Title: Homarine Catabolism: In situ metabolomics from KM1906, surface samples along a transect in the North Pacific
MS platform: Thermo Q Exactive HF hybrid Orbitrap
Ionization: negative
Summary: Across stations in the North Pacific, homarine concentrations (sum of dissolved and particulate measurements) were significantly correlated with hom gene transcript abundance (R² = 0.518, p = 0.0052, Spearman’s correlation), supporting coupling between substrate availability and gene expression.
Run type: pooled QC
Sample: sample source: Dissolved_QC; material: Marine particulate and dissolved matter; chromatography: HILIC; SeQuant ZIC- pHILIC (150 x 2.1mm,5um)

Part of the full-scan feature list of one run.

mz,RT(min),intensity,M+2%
121.028,2.28,5.1e6,-
116.928,2.30,1.2e6,-
194.905,2.30,7.8e5,-
156.996,2.36,2.2e6,5
154.947,2.36,5.6e5,-
172.957,2.38,1.3e6,-
96.976,2.38,4.1e5,-
107.035,2.41,4.1e5,-
95.979,2.42,6.4e5,-
123.901,2.47,5.3e5,-
114.935,2.48,1.7e6,-
116.933,2.48,8.1e5,-
337.907,2.48,3.9e5,-
144.045,2.54,9.8e5,-
116.927,2.61,1.0e6,-
139.965,2.65,5.2e5,-
95.979,2.70,7.3e5,-
61.987,2.73,3.3e6,-
139.965,2.74,1.1e6,-
116.927,2.82,9.8e5,-
106.040,2.84,9.1e5,-
96.976,2.87,4.4e5,-
130.063,2.88,2.9e5,-
83.024,2.90,5.9e5,-
129.060,2.96,5.3e6,-
96.976,2.99,4.4e5,-
106.040,3.02,1.3e6,-
96.976,3.04,4.0e5,-
138.019,3.10,6.3e5,-
116.933,3.10,3.3e5,-
96.976,3.15,4.3e5,-
106.040,3.20,1.1e6,-
136.990,3.23,3.6e5,-
87.044,3.26,5.4e5,-
80.964,3.28,7.7e5,-
96.976,3.28,4.6e5,-
96.976,3.43,4.3e5,-
215.002,3.43,4.0e5,-
116.927,3.45,8.6e5,-
95.979,3.48,6.4e5,-
227.997,3.51,1.4e6,7
106.040,3.52,1.7e6,-
116.927,3.52,9.5e5,-
83.024,3.52,5.8e5,-
75.008,3.52,4.6e5,-
107.035,3.52,4.0e5,-
109.040,3.52,3.2e5,-
110.975,3.60,3.9e5,-
96.976,3.62,4.1e5,-
115.026,3.63,8.1e5,-
122.024,3.63,5.5e5,-
116.927,3.66,9.3e5,-
96.976,3.68,4.4e5,-
115.026,3.76,3.5e6,1
114.019,3.76,1.9e6,-
116.927,3.76,9.5e5,-
115.039,3.76,5.9e5,-
94.029,3.82,4.0e5,-
96.976,3.85,3.7e5,-
115.039,3.94,4.4e5,-
96.976,4.02,3.9e5,-
107.035,4.02,3.3e5,-
106.040,4.03,1.3e6,-
106.040,4.19,2.8e6,-
107.035,4.19,5.3e5,-
132.056,4.19,4.1e5,-
80.964,4.22,7.2e5,-
109.040,4.24,2.9e5,-
227.997,4.27,8.1e5,-
96.976,4.29,4.1e5,-
235.953,4.37,4.5e5,-
106.040,4.41,1.4e6,-
61.001,4.41,3.0e5,-
126.904,4.46,4.6e5,-
63.991,4.49,1.2e6,-
96.976,4.49,4.2e5,-
114.935,4.50,5.2e5,-
473.283,4.50,2.9e5,-
63.991,4.57,2.3e6,-
248.894,4.63,8.4e5,-
61.978,4.63,6.7e5,-
250.892,4.63,4.2e5,-
339.928,4.63,3.3e5,-
61.996,4.64,1.1e6,-
62.991,4.64,5.7e5,-
130.991,4.64,3.8e5,-
106.040,4.66,1.3e6,-
63.991,4.67,3.4e6,-
161.913,4.67,5.5e5,-
114.935,4.67,5.3e5,-
61.987,4.69,3.6e8,-
146.965,4.69,3.1e6,-
62.984,4.69,1.6e6,-
61.961,4.73,6.5e5,-
62.012,4.73,4.6e5,-
114.935,4.78,4.9e5,-
94.029,4.87,1.1e6,-
179.087,4.90,2.1e6,3
235.953,4.97,4.8e5,-
116.927,4.98,4.7e5,-
